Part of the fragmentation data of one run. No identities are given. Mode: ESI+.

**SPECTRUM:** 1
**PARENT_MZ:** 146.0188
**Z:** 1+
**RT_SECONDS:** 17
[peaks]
* 72.937=12
* 88.968=6
* 90.948=6
* 97.008=11
* 113.964=13
* 122.019=100
* 123.964=6
* 124.015=6
* 128.951=25
* 146.019=14
END

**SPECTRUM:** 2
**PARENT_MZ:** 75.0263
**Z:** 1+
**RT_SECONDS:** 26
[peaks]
* 56.965=10
* 62.990=100
* 75.026=80
END

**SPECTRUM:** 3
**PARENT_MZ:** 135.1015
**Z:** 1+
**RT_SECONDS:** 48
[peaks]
* 59.931=24
* 72.938=22
* 75.936=29
* 76.933=43
* 90.948=22
* 94.943=26
* 107.049=44
* 117.960=100
END

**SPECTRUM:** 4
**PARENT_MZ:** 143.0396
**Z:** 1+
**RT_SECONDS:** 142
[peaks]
* 78.997=6
* 79.018=8
* 84.960=19
* 97.008=24
* 102.013=9
* 120.024=100
END

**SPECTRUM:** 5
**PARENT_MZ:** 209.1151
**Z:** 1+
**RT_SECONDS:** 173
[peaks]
* 84.960=100
* 85.963=5
* 95.954=5
* 102.971=8
* 143.997=9
* 145.001=6
* 150.063=7
* 186.920=22
* 186.965=20
* 209.115=78
END

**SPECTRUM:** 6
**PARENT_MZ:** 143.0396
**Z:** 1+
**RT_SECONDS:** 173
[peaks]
* 78.997=6
* 79.018=9
* 84.960=15
* 97.008=24
* 102.013=8
* 120.024=100
END

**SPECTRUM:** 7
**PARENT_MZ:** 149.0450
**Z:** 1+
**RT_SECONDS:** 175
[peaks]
* 73.047=15
* 75.026=11
* 89.940=5
* 91.057=35
* 93.037=21
* 107.951=6
* 125.961=6
* 130.029=2
* 130.966=6
* 149.045=100
END

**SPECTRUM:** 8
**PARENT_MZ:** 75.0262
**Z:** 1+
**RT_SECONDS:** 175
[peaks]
* 56.965=50
* 57.935=4
* 58.066=6
* 62.990=100
* 75.026=84
END

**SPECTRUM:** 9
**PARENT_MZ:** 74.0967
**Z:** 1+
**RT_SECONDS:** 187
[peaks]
* 56.050=3
* 56.058=2
* 56.965=11
* 59.073=2
* 59.221=2
* 65.417=2
* 70.329=2
* 74.097=100
END

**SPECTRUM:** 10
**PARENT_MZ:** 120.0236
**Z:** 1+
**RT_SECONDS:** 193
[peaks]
* 58.066=4
* 59.069=4
* 60.077=3
* 78.997=14
* 84.960=5
* 91.054=5
* 97.008=83
* 102.013=6
* 102.091=5
* 120.024=100
END

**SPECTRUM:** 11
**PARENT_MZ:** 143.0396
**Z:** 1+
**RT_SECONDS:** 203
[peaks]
* 56.965=5
* 70.013=9
* 78.997=5
* 79.018=48
* 84.960=14
* 88.023=20
* 97.008=24
* 102.013=8
* 120.024=100
END

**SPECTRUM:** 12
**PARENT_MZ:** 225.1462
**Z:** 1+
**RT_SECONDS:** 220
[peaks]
* 84.960=7
* 101.950=25
* 101.974=5
* 119.960=10
* 137.971=5
* 143.997=9
* 160.987=9
* 162.008=5
* 194.924=4
* 225.147=100
END

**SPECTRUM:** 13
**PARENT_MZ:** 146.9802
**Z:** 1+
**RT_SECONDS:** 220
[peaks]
* 64.928=18
* 97.008=9
* 105.954=9
* 122.020=13
* 123.023=8
* 123.965=100
* 124.015=45
END

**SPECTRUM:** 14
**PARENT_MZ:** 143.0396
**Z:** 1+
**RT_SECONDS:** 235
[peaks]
* 60.958=5
* 70.013=5
* 78.997=6
* 79.018=29
* 84.960=12
* 88.023=14
* 97.008=23
* 102.013=8
* 120.024=100
END

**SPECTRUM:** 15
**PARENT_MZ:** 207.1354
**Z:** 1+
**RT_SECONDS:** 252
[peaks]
* 84.960=100
* 102.970=16
* 120.981=5
* 125.986=18
* 143.997=35
END

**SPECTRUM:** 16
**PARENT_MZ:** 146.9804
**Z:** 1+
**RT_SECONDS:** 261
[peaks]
* 64.928=17
* 97.008=5
* 105.954=12
* 122.020=6
* 123.023=7
* 123.964=100
* 124.015=41
* 146.981=4
END

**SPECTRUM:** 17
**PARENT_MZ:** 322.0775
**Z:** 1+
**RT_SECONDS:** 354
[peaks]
* 281.051=12
* 283.030=14
* 299.061=100
* 300.061=13
END

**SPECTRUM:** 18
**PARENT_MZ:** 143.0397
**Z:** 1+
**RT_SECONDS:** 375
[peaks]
* 62.929=19
* 103.956=10
* 121.966=100
* 122.019=29
END

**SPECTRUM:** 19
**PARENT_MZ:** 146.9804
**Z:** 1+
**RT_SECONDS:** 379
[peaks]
* 64.928=19
* 105.954=10
* 123.964=100
* 124.015=8
END

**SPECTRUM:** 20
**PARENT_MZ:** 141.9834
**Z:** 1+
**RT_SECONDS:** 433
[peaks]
* 56.965=9
* 59.931=10
* 70.013=18
* 72.938=8
* 79.018=100
* 88.023=39
* 90.948=6
* 113.963=8
* 118.967=48
* 120.024=4
END

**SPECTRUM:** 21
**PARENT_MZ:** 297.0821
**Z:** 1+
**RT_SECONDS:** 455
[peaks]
* 154.116=25
* 179.141=26
* 183.885=23
* 232.927=100
* 248.191=24
* 250.937=42
* 256.261=30
* 281.051=100
* 283.029=95
END

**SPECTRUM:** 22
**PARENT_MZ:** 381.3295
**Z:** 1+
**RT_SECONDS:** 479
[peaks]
* 72.067=2
* 129.048=17
* 145.043=21
* 363.320=9
* 381.330=100
END

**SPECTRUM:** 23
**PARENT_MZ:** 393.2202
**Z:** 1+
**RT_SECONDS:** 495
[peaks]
* 90.948=5
* 227.936=4
* 261.132=5
* 307.136=20
* 309.150=37
* 310.157=5
* 311.168=24
* 327.163=22
* 329.178=100
* 347.190=27
END

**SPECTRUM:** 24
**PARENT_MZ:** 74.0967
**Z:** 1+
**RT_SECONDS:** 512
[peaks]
* 56.050=10
* 57.034=4
* 57.045=1
* 74.097=100
END

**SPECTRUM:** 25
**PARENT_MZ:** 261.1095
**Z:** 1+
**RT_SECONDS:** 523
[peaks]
* 58.065=16
* 154.138=14
* 160.990=18
* 171.066=15
* 261.109=100
END

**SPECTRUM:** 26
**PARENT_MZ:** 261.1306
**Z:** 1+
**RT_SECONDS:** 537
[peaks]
* 152.168=3
* 250.115=4
* 261.131=100
END

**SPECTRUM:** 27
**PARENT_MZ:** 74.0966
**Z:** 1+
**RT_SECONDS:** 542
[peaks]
* 56.050=10
* 57.034=4
* 57.045=1
* 74.097=100
END

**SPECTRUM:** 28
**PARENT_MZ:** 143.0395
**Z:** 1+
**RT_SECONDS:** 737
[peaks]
* 78.997=5
* 79.018=6
* 84.960=18
* 97.008=22
* 102.013=7
* 118.968=7
* 120.024=100
END

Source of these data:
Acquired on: Q Exactive
Preparation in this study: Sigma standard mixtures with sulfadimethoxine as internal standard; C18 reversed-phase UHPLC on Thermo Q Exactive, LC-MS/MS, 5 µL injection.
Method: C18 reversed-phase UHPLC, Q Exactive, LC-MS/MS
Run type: standard
Material: Sigma chemical standard mixture
Dataset: ONR - Primary - Standards
